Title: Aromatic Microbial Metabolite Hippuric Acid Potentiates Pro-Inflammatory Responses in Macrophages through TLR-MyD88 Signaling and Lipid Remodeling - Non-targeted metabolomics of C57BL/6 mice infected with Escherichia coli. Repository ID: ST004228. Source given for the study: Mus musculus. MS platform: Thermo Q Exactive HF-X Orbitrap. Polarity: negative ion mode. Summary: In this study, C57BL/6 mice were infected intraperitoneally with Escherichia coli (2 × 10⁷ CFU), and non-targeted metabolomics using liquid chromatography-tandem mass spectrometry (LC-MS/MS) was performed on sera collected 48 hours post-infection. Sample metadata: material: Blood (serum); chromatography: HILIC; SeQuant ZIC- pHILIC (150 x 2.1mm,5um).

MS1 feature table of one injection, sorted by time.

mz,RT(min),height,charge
286.912,7.01,5.6e6,-
232.925,7.01,3.4e6,-
209.934,7.01,2.8e6,-
288.909,7.01,2.6e6,-
287.912,7.01,8.1e5,1
212.928,7.01,6.7e5,-
187.098,7.01,5.8e5,-
233.924,7.01,4.8e5,-
364.889,7.01,4.6e5,1
165.837,7.01,4.2e5,-
234.921,7.01,2.9e5,-
292.892,7.01,2.6e5,-
310.902,7.01,2.1e5,-
136.863,7.01,1.8e5,-
235.931,7.01,1.1e5,-
389.890,7.01,9.2e4,-
312.908,7.03,3.6e6,-
196.065,7.03,3.1e6,-
314.905,7.03,1.5e6,-
311.912,7.03,9.4e5,-
306.013,7.03,4.5e5,-
166.835,7.03,3.7e5,-
236.928,7.03,2.5e5,-
515.104,7.03,1.3e5,-
94.925,7.05,2.3e6,-
98.965,7.05,1.8e5,-
168.832,7.05,1.4e5,-
138.020,7.06,5.0e6,-
96.977,7.06,5.6e5,-
96.962,7.06,2.7e5,-
390.886,7.06,2.7e5,-
96.964,7.06,2.4e5,-
366.886,7.06,2.2e5,-
136.863,7.06,1.3e5,-
98.974,7.08,4.0e5,-
166.837,7.08,2.9e5,-
164.838,7.08,2.5e5,-
167.834,7.08,1.5e5,-
233.935,7.08,1.5e5,-
156.043,7.08,1.2e5,-
308.010,7.08,1.0e5,-
129.092,7.10,2.5e6,-
178.054,7.10,5.9e5,-
253.942,7.10,2.1e5,-
363.972,7.10,1.9e5,-
406.902,7.10,1.8e5,-
157.123,7.12,5.1e6,-
196.065,7.12,3.0e6,1
258.921,7.12,2.6e6,-
209.934,7.12,2.6e6,-
332.916,7.12,1.8e6,-
89.024,7.12,1.5e6,-
276.932,7.12,1.2e6,-
331.919,7.12,1.0e6,-
329.923,7.12,9.9e5,-
257.925,7.12,6.1e5,-
132.868,7.12,4.9e5,-
440.872,7.12,4.1e5,1
315.905,7.12,2.3e5,-
199.954,7.12,1.9e5,-
101.061,7.14,5.1e6,-
198.954,7.14,1.7e6,-
334.913,7.14,1.6e5,-
96.977,7.16,3.7e5,-
144.866,7.16,2.2e5,-
118.051,7.16,1.0e5,-
169.098,7.18,1.6e6,1
98.974,7.18,5.3e5,-
234.931,7.18,5.1e5,-
356.915,7.18,2.8e5,1
275.935,7.18,2.7e5,-
192.051,7.18,1.6e5,-
200.806,7.18,1.3e5,-
207.072,7.18,1.2e5,-
421.930,7.18,9.2e4,-
138.020,7.20,4.9e6,-
92.928,7.20,4.2e6,-
196.065,7.20,3.2e6,-
304.016,7.20,5.8e5,-
333.916,7.20,3.0e5,1
174.947,7.20,2.7e5,-
316.902,7.20,1.2e5,-
228.047,7.20,1.1e5,-
250.050,7.20,1.1e5,-
332.923,7.20,1.0e5,-
391.886,7.20,9.3e4,-
330.919,7.21,4.2e6,-
87.045,7.21,3.8e6,-
89.024,7.21,1.4e6,-
313.909,7.21,7.8e5,-
254.939,7.21,5.7e5,-
152.884,7.21,2.4e5,-
134.866,7.21,2.1e5,-
517.101,7.21,1.2e5,-
96.692,7.21,1.1e5,-
154.881,7.21,1.1e5,-
248.054,7.23,2.7e6,-
252.942,7.23,1.4e6,-
380.905,7.23,3.7e5,-
260.918,7.23,2.9e5,-
